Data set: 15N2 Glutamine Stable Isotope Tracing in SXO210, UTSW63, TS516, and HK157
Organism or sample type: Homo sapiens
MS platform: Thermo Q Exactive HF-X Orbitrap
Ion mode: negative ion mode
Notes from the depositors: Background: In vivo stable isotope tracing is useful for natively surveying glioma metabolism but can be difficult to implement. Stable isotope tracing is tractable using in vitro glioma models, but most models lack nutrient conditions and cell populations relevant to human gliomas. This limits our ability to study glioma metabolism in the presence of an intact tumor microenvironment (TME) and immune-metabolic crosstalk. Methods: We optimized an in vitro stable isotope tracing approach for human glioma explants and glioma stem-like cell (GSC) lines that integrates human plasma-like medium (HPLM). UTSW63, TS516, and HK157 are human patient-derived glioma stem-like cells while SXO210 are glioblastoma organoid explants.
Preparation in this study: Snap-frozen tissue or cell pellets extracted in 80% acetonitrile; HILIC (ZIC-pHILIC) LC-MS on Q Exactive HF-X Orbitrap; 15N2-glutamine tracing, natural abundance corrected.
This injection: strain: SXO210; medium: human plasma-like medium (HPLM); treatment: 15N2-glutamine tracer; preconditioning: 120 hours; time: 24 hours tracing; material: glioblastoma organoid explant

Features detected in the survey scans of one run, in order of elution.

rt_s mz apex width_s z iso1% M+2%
734 194.911 1.1e5 12 - - -
734 217.854 1.1e5 21 - - -
734 316.890 1.1e5 11 - - -
734 372.809 1.0e5 6 - - -
734 388.892 9.6e4 8 - - -
734 428.838 8.8e4 6 - - -
734 132.900 8.0e4 23 - - -
734 121.034 6.9e4 5 - - -
734 272.800 6.4e4 14 - - -
734 302.948 6.0e4 15 - - -
734 207.051 5.7e4 13 - - -
734 194.898 5.3e4 9 - - -
735 83.025 3.7e5 5 - - -
735 113.036 7.4e4 16 - - -
735 125.036 4.7e4 11 - - -
736 166.063 5.4e4 7 - - -
740 83.025 2.2e5 5 - - -
741 73.030 3.6e5 5 - - -
741 109.041 2.4e5 6 - - -
741 195.910 1.1e5 7 - - -
741 121.039 7.2e4 20 - - -
742 165.016 7.6e5 8 - - -
742 136.892 5.3e5 23 - - -
742 194.957 2.0e5 5 1 18 -
743 176.895 1.1e5 9 - - -
745 165.058 7.6e5 8 - - -
745 116.952 1.8e5 14 - - -
745 274.888 9.2e4 26 - - -
747 192.912 9.5e5 23 - - -
747 114.934 7.9e5 23 - - -
747 73.030 3.2e5 5 - - -
747 94.993 2.7e5 16 - - -
747 99.926 1.9e5 8 - - -
747 265.949 1.8e5 10 - - -
747 77.040 1.6e5 7 - - -
747 227.102 1.2e5 13 - - -
747 160.949 1.1e5 13 - - -
747 242.176 9.6e4 21 - - -
747 129.092 9.1e4 46 - - -
747 89.026 8.7e4 21 - - -
747 286.917 6.0e4 21 - - -
747 156.994 5.8e4 33 - - -
747 280.958 5.5e4 19 - - -
747 242.985 4.8e4 13 - - -
748 273.883 9.8e5 14 - - -
748 350.861 6.3e5 13 - - -
748 145.098 3.4e5 14 1 11 -
748 181.010 2.5e5 12 - - -
748 194.855 2.2e5 13 - - -
748 146.025 2.2e5 33 - - -
748 209.009 2.0e5 9 - - -
748 194.901 1.7e5 16 - - -
748 194.911 1.4e5 15 - - -
748 176.895 1.3e5 6 - - -
748 246.981 1.3e5 30 - - -
748 290.894 1.2e5 9 - - -
748 340.925 1.1e5 27 - - -
748 227.202 1.1e5 10 - - -
748 254.961 7.5e4 15 - - -
748 112.004 5.7e4 32 - - -
748 149.945 5.0e4 10 - - -
749 121.006 2.3e5 13 - - -
749 225.216 2.1e5 19 - - -
749 76.970 1.9e5 9 - - -
749 194.902 1.5e5 17 - - -
749 133.014 1.5e5 20 - - -
749 124.040 1.4e5 10 - - -
749 239.060 1.4e5 10 - - -
749 223.029 1.0e5 12 - - -
749 316.891 1.0e5 9 - - -
749 154.062 9.1e4 27 - - -
749 299.002 8.9e4 9 - - -
749 240.871 8.5e4 13 - - -
749 352.858 7.8e4 22 - - -
749 168.989 7.7e4 3 - - -
749 193.911 7.2e4 26 - - -
749 196.065 7.2e4 9 - - -
749 135.045 7.0e4 20 - - -
749 275.880 6.3e4 12 - - -
749 302.948 6.0e4 24 - - -
749 344.959 5.6e4 15 - - -
749 155.072 5.1e4 30 - - -
749 269.212 4.9e4 21 - - -
749 121.022 4.7e4 15 - - -
750 166.054 6.4e5 22 - - -
750 348.001 1.2e5 71 - - -
750 199.170 1.2e5 10 - - -
750 309.171 8.6e4 12 - - -
750 123.036 7.3e4 7 - - -
750 281.249 7.0e4 27 - - -
750 271.105 7.0e4 21 - - -
750 234.872 5.2e4 22 - - -
752 165.016 8.3e5 8 - - -
752 165.005 1.7e5 12 - - -
752 99.926 1.6e5 14 - - -
752 197.903 8.5e4 14 - - -
752 356.898 6.6e4 36 - - -
752 165.578 6.1e4 13 - - -
752 164.462 6.1e4 12 - - -
753 158.970 1.7e5 31 - - -
